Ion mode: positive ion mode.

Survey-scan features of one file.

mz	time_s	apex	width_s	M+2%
258.901	493	1.5e1	3	-
102.129	493	3.0e0	8	-
1406.214	493	2.0e0	6	-
154.996	493	2.1e1	4	-
184.985	493	1.4e1	4	-
117.961	493	1.0e1	5	-
153.017	493	4.5e0	5	-
115.969	494	1.6e1	4	-
159.964	495	1.6e1	9	-
250.187	495	4.1e0	6	-
147.986	495	3.0e0	5	-
420.773	495	3.0e0	4	-
125.985	495	3.0e0	5	-
241.889	495	2.1e1	7	-
138.979	495	7.1e0	7	-
165.988	495	5.7e0	3	-
109.517	495	3.0e0	4	-
228.202	496	3.0e1	6	-
143.963	496	2.0e1	13	-
111.983	496	2.0e1	7	-
171.993	496	1.3e1	3	-
102.129	497	3.0e0	8	-
139.027	497	3.0e0	4	-
110.023	498	3.0e1	5	-
115.966	498	2.0e1	17	-
156.973	498	1.8e1	7	-
100.012	498	8.1e0	10	-
204.973	498	4.1e0	6	-
111.520	499	1.6e1	17	-
117.931	499	4.2e0	3	-
114.016	499	3.0e0	5	-
184.984	500	1.6e1	4	-
258.898	500	1.5e1	7	-
131.975	500	8.1e0	8	-
149.951	500	5.1e0	3	-
142.963	500	7.2e0	5	-
169.978	502	2.1e1	4	-
112.963	502	1.5e1	5	-
112.519	502	1.0e1	4	-
223.991	502	5.1e0	3	-
130.013	502	9.1e0	4	-
114.013	503	3.0e0	3	-
228.199	503	1.7e1	5	-
185.990	503	7.1e0	8	-
110.522	504	7.1e0	3	-
153.125	504	3.0e0	4	-
159.968	504	1.6e1	10	-
143.968	504	1.6e1	5	-
113.018	504	1.1e1	10	-
275.901	504	1.0e1	3	-
130.008	504	9.1e0	4	-
111.984	505	2.7e1	13	-
254.926	505	4.9e0	4	-
145.935	505	1.7e1	7	-
282.914	505	4.1e0	5	-
109.022	506	4.1e0	3	-
154.996	507	2.6e1	8	-
124.960	507	5.1e0	4	-
101.509	507	3.0e0	4	-
110.018	507	2.5e1	7	-
163.990	507	6.1e0	3	-
165.987	508	1.1e1	4	-
110.521	508	8.1e0	5	-
102.091	509	6.1e0	6	-
127.968	509	5.1e0	3	-
242.903	509	7.1e0	5	-
169.984	511	1.5e1	4	-
112.519	511	1.0e1	10	-
213.889	511	5.1e0	3	-
142.964	512	5.2e0	4	-
146.984	512	3.0e0	3	-
140.958	513	6.1e0	3	-
114.971	514	8.1e0	3	-
147.973	514	7.1e0	8	-
453.788	514	4.1e0	4	-
102.035	514	3.5e0	4	-
153.987	514	7.1e0	5	-
113.015	515	1.0e1	5	-
100.015	515	5.1e0	5	-
101.009	515	4.1e0	5	-
139.989	515	2.6e1	6	-
115.970	515	1.6e1	3	-
145.932	516	1.7e1	6	-
154.991	517	1.9e1	4	-
199.987	517	7.1e0	7	-
286.887	517	4.1e0	3	-
149.016	517	3.0e0	6	-
303.888	517	1.3e1	5	-
153.977	517	1.1e1	8	-
112.515	517	9.1e0	6	-
160.975	517	3.0e0	4	-
101.507	518	5.1e0	6	-
171.992	518	1.9e1	5	-
149.016	518	3.0e0	6	-
115.967	519	2.0e1	3	-
237.171	519	3.0e0	4	-
143.042	519	4.1e0	5	-
131.969	520	6.1e0	7	-
167.983	520	4.1e0	4	-
117.947	521	1.2e1	3	-
